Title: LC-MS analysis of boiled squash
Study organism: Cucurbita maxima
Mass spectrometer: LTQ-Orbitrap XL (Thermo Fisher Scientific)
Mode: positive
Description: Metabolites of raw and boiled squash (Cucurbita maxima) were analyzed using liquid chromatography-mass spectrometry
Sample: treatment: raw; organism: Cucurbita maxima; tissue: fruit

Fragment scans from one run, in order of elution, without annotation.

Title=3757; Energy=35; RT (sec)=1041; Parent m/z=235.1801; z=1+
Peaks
87.009[5.1%]
86.070[100.0%]
$$$$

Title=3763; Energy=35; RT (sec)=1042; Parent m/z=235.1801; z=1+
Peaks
87.048[5.8%]
86.002[100.0%]
$$$$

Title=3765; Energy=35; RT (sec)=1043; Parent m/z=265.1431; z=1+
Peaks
248.152[3.2%]
246.962[100.0%]
235.020[6.3%]
229.151[13.4%]
219.131[4.4%]
217.029[10.6%]
211.090[5.5%]
205.183[2.1%]
203.030[14.8%]
201.155[6.9%]
199.212[1.0%]
193.063[4.7%]
189.166[3.7%]
187.112[7.2%]
185.130[1.8%]
175.089[12.2%]
173.155[2.3%]
165.079[3.0%]
161.172[4.0%]
159.003[2.2%]
155.147[1.1%]
147.173[1.5%]
145.107[1.2%]
137.098[3.0%]
135.161[6.0%]
121.129[1.2%]
119.153[1.2%]
111.041[1.4%]
109.073[1.3%]
$$$$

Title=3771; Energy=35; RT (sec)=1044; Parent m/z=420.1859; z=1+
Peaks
411.831[1.6%]
409.235[1.7%]
408.036[2.3%]
407.252[3.1%]
401.952[11.9%]
401.039[2.6%]
378.976[1.6%]
364.412[5.6%]
359.186[3.0%]
358.238[8.8%]
357.262[11.0%]
346.159[2.5%]
339.084[1.5%]
314.159[5.6%]
313.347[2.5%]
303.029[4.4%]
296.965[2.1%]
296.086[3.1%]
290.849[1.6%]
284.906[4.8%]
283.722[3.0%]
274.862[3.7%]
270.782[1.9%]
267.262[100.0%]
264.191[4.1%]
263.326[8.0%]
257.094[5.9%]
254.205[1.4%]
252.914[1.3%]
245.192[1.9%]
242.275[1.8%]
239.891[60.2%]
238.742[8.6%]
149.031[2.0%]
111.075[2.0%]
107.034[39.9%]
$$$$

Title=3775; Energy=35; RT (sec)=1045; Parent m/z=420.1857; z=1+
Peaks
411.066[1.1%]
409.698[2.3%]
408.058[7.1%]
403.201[3.7%]
402.119[12.8%]
400.947[2.7%]
393.174[2.4%]
367.353[2.0%]
364.686[2.5%]
359.297[2.4%]
358.291[4.1%]
357.199[6.6%]
340.946[2.0%]
338.400[1.3%]
314.106[4.3%]
296.880[2.0%]
285.687[14.7%]
284.712[1.2%]
282.290[1.3%]
269.284[4.2%]
267.294[100.0%]
266.288[16.4%]
264.122[3.4%]
260.107[2.2%]
257.954[3.4%]
246.748[1.4%]
239.903[61.5%]
238.268[7.1%]
221.103[2.2%]
172.142[1.5%]
136.914[1.9%]
106.992[30.6%]
$$$$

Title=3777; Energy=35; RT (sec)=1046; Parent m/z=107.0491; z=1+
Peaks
89.115[24.6%]
79.088[91.3%]
77.878[8.4%]
60.074[100.0%]
$$$$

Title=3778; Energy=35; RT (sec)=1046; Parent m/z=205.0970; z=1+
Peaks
188.047[100.0%]
$$$$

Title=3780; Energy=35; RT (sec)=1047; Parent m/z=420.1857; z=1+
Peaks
402.981[4.3%]
402.161[43.6%]
401.121[38.9%]
397.780[13.3%]
387.374[1.6%]
375.414[11.9%]
368.300[2.6%]
358.329[2.4%]
357.277[4.8%]
314.020[7.3%]
305.242[1.3%]
299.005[2.6%]
296.874[10.8%]
289.248[5.7%]
283.987[2.6%]
279.999[5.8%]
278.991[3.3%]
266.927[63.5%]
266.173[66.0%]
263.942[7.0%]
262.919[2.7%]
260.104[2.2%]
259.211[3.7%]
258.088[19.6%]
257.247[8.2%]
251.213[6.3%]
219.795[6.2%]
180.142[1.7%]
175.966[2.3%]
160.954[6.9%]
107.080[100.0%]
$$$$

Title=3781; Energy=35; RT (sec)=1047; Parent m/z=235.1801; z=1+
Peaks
87.044[5.4%]
86.050[100.0%]
$$$$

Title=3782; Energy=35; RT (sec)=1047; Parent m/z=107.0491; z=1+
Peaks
89.059[10.9%]
87.947[45.1%]
80.964[3.9%]
77.947[6.1%]
70.973[7.7%]
60.048[100.0%]
$$$$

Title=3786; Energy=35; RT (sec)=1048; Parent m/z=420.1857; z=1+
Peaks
407.978[4.2%]
406.835[4.1%]
403.117[5.4%]
402.313[14.6%]
396.321[1.8%]
394.038[2.5%]
369.737[2.9%]
365.381[1.2%]
360.129[1.1%]
357.378[1.4%]
351.816[4.0%]
349.921[2.6%]
314.178[2.6%]
296.991[4.6%]
291.211[1.8%]
276.114[2.6%]
269.300[2.8%]
267.766[86.1%]
267.110[32.4%]
265.182[12.8%]
264.139[1.8%]
263.168[1.6%]
260.116[1.8%]
243.994[1.0%]
240.777[71.0%]
240.123[100.0%]
231.128[1.7%]
221.202[1.1%]
180.217[3.1%]
172.179[1.3%]
169.790[1.1%]
154.101[1.4%]
152.171[1.0%]
149.814[2.3%]
147.987[2.0%]
107.101[26.5%]
$$$$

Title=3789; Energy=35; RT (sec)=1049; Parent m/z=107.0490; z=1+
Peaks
92.028[5.2%]
89.114[23.7%]
79.085[55.9%]
64.991[24.3%]
60.044[100.0%]
$$$$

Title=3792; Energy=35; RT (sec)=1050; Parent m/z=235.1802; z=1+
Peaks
87.083[5.1%]
86.030[100.0%]
$$$$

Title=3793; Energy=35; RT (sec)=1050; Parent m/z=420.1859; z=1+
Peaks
408.499[4.3%]
407.788[6.2%]
404.253[2.3%]
403.162[2.7%]
402.327[26.8%]
401.330[23.2%]
396.667[8.9%]
395.793[6.9%]
384.948[2.7%]
378.914[2.8%]
374.305[11.4%]
366.290[3.1%]
359.308[3.5%]
357.331[4.4%]
355.027[4.3%]
352.036[6.8%]
314.110[5.0%]
307.258[5.9%]
297.266[8.5%]
291.072[4.5%]
285.762[36.3%]
284.936[20.0%]
271.167[2.3%]
266.883[87.3%]
265.723[52.0%]
243.963[2.2%]
239.839[100.0%]
238.885[26.0%]
235.944[2.6%]
219.971[3.6%]
184.213[2.2%]
180.182[2.3%]
161.124[4.1%]
147.906[2.7%]
135.059[2.2%]
107.090[37.2%]
$$$$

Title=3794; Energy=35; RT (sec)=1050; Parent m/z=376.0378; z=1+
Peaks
309.002[5.7%]
307.936[100.0%]
$$$$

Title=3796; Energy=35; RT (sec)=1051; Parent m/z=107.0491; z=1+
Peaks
91.086[48.5%]
89.057[92.4%]
79.056[100.0%]
77.134[79.7%]
$$$$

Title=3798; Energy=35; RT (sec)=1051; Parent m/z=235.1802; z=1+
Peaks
87.105[5.8%]
86.023[100.0%]
$$$$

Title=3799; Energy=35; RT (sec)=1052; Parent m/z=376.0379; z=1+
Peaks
309.058[2.7%]
307.928[100.0%]
$$$$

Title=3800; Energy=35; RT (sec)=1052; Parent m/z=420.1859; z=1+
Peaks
410.382[5.7%]
408.106[15.6%]
406.848[7.9%]
403.292[16.4%]
402.332[24.1%]
401.370[16.5%]
397.804[6.6%]
384.041[3.2%]
382.706[8.9%]
374.756[5.8%]
374.126[4.2%]
360.323[4.2%]
359.180[2.1%]
358.207[3.0%]
357.274[12.1%]
352.175[11.6%]
339.275[2.9%]
331.343[5.2%]
314.005[6.6%]
297.079[4.1%]
287.103[2.5%]
274.935[7.1%]
266.335[28.2%]
264.867[2.6%]
262.719[3.5%]
261.926[2.4%]
258.210[6.6%]
255.050[6.5%]
246.732[2.7%]
240.864[84.1%]
240.161[100.0%]
223.146[4.6%]
186.179[2.2%]
173.091[2.7%]
160.960[3.6%]
148.930[2.0%]
$$$$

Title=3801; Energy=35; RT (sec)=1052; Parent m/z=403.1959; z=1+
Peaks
384.965[9.6%]
384.035[2.1%]
366.857[1.1%]
240.831[78.0%]
223.029[100.0%]
205.147[43.7%]
193.216[1.9%]
187.241[2.7%]
175.129[1.3%]
159.199[2.2%]
121.142[5.6%]
$$$$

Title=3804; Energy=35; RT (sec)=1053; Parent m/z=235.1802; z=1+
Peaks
87.130[4.9%]
86.059[100.0%]
$$$$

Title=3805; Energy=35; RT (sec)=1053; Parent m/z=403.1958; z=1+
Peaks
384.706[9.6%]
241.032[53.5%]
222.937[100.0%]
205.131[35.2%]
193.167[2.5%]
187.164[2.2%]
177.103[1.1%]
121.112[4.1%]
$$$$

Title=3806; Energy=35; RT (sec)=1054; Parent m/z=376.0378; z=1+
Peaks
308.970[3.3%]
307.980[100.0%]
$$$$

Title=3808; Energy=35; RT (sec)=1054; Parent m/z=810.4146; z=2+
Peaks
1358.550[1.7%]
1222.662[2.4%]
1221.514[10.5%]
1165.516[7.6%]
1164.482[26.2%]
1136.542[1.7%]
1066.522[3.4%]
1065.398[9.0%]
1037.341[1.0%]
995.564[1.5%]
994.373[5.6%]
966.357[1.0%]
801.663[8.0%]
793.425[8.3%]
788.033[18.8%]
780.409[1.7%]
736.439[100.0%]
727.701[4.3%]
722.527[13.9%]
681.236[1.7%]
679.965[48.2%]
679.365[3.3%]
671.147[2.1%]
666.474[3.0%]
665.832[10.8%]
626.438[1.2%]
555.216[1.0%]
538.354[1.5%]
456.344[1.4%]
439.192[1.3%]
438.384[1.1%]
308.157[2.6%]
$$$$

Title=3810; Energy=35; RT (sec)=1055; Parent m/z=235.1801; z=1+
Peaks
87.087[5.0%]
86.044[100.0%]
$$$$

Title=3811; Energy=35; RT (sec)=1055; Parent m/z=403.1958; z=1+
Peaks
384.756[8.5%]
383.908[1.6%]
367.035[1.0%]
341.171[1.1%]
240.880[56.5%]
240.128[8.6%]
222.916[100.0%]
205.119[33.7%]
193.101[3.2%]
187.164[2.3%]
177.113[1.3%]
159.185[2.5%]
121.097[4.1%]
$$$$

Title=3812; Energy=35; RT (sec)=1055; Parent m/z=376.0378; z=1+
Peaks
309.011[1.6%]
307.955[100.0%]
$$$$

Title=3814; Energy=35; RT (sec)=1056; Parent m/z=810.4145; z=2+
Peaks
1359.534[1.3%]
1222.492[3.6%]
1221.480[10.5%]
1165.560[8.6%]
1164.518[21.4%]
1163.903[2.1%]
1136.440[1.9%]
1066.484[3.2%]
1065.405[9.2%]
995.309[1.1%]
994.356[4.3%]
801.670[8.9%]
794.019[1.8%]
793.098[7.3%]
788.083[17.6%]
780.461[1.1%]
736.478[100.0%]
727.944[4.5%]
727.326[1.7%]
722.491[12.6%]
714.076[1.0%]
681.365[1.5%]
680.362[16.6%]
679.719[39.9%]
671.033[1.8%]
666.429[4.0%]
665.810[10.0%]
657.520[1.5%]
626.341[1.4%]
609.288[1.5%]
555.166[1.8%]
456.271[1.8%]
439.271[2.4%]
308.228[2.3%]
$$$$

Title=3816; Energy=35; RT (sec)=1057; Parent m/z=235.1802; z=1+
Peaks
216.035[1.0%]
87.041[5.3%]
86.053[100.0%]
$$$$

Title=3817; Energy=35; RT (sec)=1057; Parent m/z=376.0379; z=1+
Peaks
308.976[4.6%]
307.960[100.0%]
$$$$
